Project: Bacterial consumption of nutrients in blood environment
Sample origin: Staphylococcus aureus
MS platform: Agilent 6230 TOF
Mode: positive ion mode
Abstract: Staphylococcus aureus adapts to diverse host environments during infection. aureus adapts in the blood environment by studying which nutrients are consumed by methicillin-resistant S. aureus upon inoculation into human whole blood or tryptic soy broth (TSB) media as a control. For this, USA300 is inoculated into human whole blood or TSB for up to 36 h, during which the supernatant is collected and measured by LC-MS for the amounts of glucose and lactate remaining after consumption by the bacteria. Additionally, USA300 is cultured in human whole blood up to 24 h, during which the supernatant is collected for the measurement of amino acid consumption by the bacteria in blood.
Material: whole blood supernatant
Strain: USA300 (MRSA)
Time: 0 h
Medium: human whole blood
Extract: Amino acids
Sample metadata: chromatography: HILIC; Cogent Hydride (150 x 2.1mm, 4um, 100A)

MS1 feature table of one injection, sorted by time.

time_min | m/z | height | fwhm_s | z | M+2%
4.00 | 488.362 | 9.2e3 | 52 | - | -
4.00 | 352.190 | 8.9e3 | 43 | - | -
4.00 | 360.981 | 8.8e3 | 159 | - | -
4.00 | 400.139 | 8.7e3 | 54 | - | -
4.00 | 296.149 | 8.5e3 | 9 | - | -
4.01 | 239.228 | 4.4e4 | 72 | 1 | -
4.01 | 413.308 | 1.3e4 | 12 | - | -
4.01 | 246.181 | 1.1e4 | 31 | - | -
4.01 | 466.334 | 9.2e3 | 62 | - | -
4.01 | 221.122 | 7.7e3 | 14 | - | -
4.03 | 422.236 | 2.2e4 | 25 | - | -
4.03 | 185.160 | 1.6e4 | 52 | - | -
4.03 | 295.290 | 1.6e4 | 90 | - | -
4.03 | 110.062 | 1.2e4 | 126 | - | -
4.05 | 280.170 | 8.5e3 | 17 | - | -
4.06 | 737.546 | 1.8e4 | 102 | 1 | -
4.06 | 319.237 | 9.9e3 | 22 | - | -
4.06 | 542.220 | 9.7e3 | 9 | - | -
4.08 | 430.240 | 1.2e4 | 6 | - | -
4.10 | 440.242 | 2.3e4 | 141 | - | -
4.10 | 165.109 | 1.0e4 | 23 | - | -
4.10 | 439.385 | 9.5e3 | 123 | - | -
4.10 | 481.273 | 9.1e3 | 15 | - | -
4.10 | 441.256 | 7.7e3 | 19 | - | -
4.11 | 183.164 | 4.4e4 | 69 | - | -
4.11 | 354.229 | 2.5e4 | 192 | - | -
4.11 | 902.526 | 1.6e4 | 33 | 1 | -
4.11 | 241.225 | 1.6e4 | 74 | - | -
4.11 | 188.076 | 1.5e4 | 34 | - | -
4.11 | 520.343 | 1.3e4 | 129 | - | -
4.11 | 413.312 | 1.2e4 | 26 | - | -
4.11 | 182.111 | 1.2e4 | 9 | - | -
4.11 | 525.288 | 8.7e3 | 10 | - | -
4.11 | 638.657 | 8.5e3 | 90 | - | -
4.13 | 610.627 | 2.4e4 | 95 | 1 | -
4.13 | 57.069 | 1.3e4 | 164 | - | -
4.13 | 924.506 | 1.2e4 | 29 | - | -
4.13 | 369.263 | 1.1e4 | 24 | - | -
4.13 | 312.231 | 8.0e3 | 51 | - | -
4.15 | 736.543 | 3.2e4 | 101 | - | -
